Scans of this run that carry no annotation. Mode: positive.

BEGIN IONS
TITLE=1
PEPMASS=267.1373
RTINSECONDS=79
98.0041 20
110.0760 20
120.0811 100
125.0724 30
136.0630 23
162.9397 21
165.9666 21
175.1064 24
178.9219 20
190.9094 23
195.9246 19
198.9223 20
198.9616 35
199.9763 21
203.9188 44
216.9669 22
220.9217 23
228.9266 21
231.9295 19
236.9439 20
238.9499 22
239.9354 20
END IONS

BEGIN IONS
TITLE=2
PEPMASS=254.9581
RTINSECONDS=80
114.9602 33
131.0060 32
140.9173 34
152.9526 35
165.9036 32
173.9311 41
176.9012 35
185.8995 38
193.9434 33
194.9091 76
197.0461 32
198.9203 49
200.9267 100
216.9312 58
218.9368 100
219.9389 49
221.9268 56
229.9485 35
234.9454 39
236.9478 92
248.9376 72
252.9557 67
END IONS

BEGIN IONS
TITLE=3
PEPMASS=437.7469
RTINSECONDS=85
126.0536 42
134.9464 51
155.0834 100
195.0814 57
196.1252 49
250.0967 51
263.9072 51
276.0284 45
292.8664 50
295.8541 48
302.1033 51
312.1795 50
328.2073 43
338.8968 60
339.9491 52
340.0355 45
340.4005 44
347.3647 55
356.8476 55
365.8538 50
374.8495 49
383.2429 52
END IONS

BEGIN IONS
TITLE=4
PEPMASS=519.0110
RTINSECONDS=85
205.0999 73
320.1806 83
395.4832 74
405.8405 85
411.8606 80
411.9171 83
412.8377 83
414.4982 79
422.8338 74
426.4839 95
430.3437 100
435.8273 75
443.0280 81
448.1870 79
448.3639 95
451.4884 84
451.5301 91
457.4530 90
464.8295 80
479.9730 76
480.4745 77
498.4977 84
END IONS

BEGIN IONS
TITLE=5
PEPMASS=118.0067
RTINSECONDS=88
113.9637 100
115.0541 62
END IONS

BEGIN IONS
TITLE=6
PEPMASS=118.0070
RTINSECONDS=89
97.9942 86
104.9498 41
112.9843 100
END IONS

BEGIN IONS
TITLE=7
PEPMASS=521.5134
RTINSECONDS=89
249.1643 74
277.1512 45
377.8812 48
386.4717 83
392.1814 66
395.9860 41
397.9885 42
404.4882 44
408.8233 66
409.8597 46
418.3116 45
425.8358 100
426.8621 43
436.1431 42
442.4919 74
452.0038 45
465.8383 43
498.4951 48
499.0114 52
507.5120 83
508.7457 48
515.1851 57
END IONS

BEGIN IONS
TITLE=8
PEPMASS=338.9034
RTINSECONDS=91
126.0134 51
152.9511 48
207.1056 49
244.1307 50
250.8905 59
251.9223 46
253.1194 76
254.1289 83
259.0799 53
261.2949 53
264.8683 56
278.0789 56
278.9026 47
280.8904 51
287.8778 56
291.8998 85
296.9079 54
298.8924 52
301.1286 52
304.9015 50
305.8682 50
308.9131 100
END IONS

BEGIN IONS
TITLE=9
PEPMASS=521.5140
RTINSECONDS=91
327.1193 42
327.8829 42
348.3520 40
350.9123 44
379.3915 38
401.1711 42
407.8271 67
409.9685 40
413.2714 40
425.4816 43
433.4884 40
434.3701 41
442.4897 100
443.0028 40
451.4709 38
451.5005 56
452.4861 42
459.2127 40
480.4952 67
499.0025 38
501.2323 39
507.5136 41
END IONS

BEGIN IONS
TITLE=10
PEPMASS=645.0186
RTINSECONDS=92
173.0399 37
323.0860 36
363.8694 38
366.0899 31
402.2441 37
468.8457 33
477.9694 100
485.2282 48
494.2038 28
497.7984 31
498.1759 41
498.8380 36
507.0010 48
508.7906 28
545.8162 34
547.1188 30
553.1826 28
553.5103 54
557.2812 29
608.0668 30
612.2553 63
643.2382 25
END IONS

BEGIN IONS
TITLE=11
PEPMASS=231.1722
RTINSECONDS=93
116.0740 45
120.0360 49
133.9817 66
142.9871 66
143.0475 48
146.9176 55
147.9761 54
150.0191 50
158.9279 92
160.9120 100
162.9092 48
164.9294 60
166.9399 52
168.9359 51
172.9456 50
176.9891 48
178.9079 49
185.8988 54
186.9400 52
195.9119 95
206.9653 59
213.9550 51
END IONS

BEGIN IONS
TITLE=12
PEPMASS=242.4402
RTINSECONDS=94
129.1063 35
147.9397 39
150.9933 39
155.0281 41
178.9538 42
186.9647 46
189.1289 35
194.9119 47
195.9218 38
196.9214 44
198.1091 40
199.9284 45
199.9988 40
200.9501 42
203.7937 36
211.9250 41
212.9199 46
219.9394 37
221.9316 43
222.9022 46
230.9334 100
239.9354 42
END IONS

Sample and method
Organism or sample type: Homo sapiens
Instrument: maXis
Study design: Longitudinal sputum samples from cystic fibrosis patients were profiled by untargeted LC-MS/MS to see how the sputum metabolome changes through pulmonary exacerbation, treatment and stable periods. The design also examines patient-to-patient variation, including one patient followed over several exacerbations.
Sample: clinical group: cystic fibrosis; extract: ethyl acetate then methanol; material: sputum; method: Bruker maXis qTOF, positive mode, LC-MS/MS
Dataset: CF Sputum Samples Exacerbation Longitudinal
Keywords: cystic fibrosis, sputum
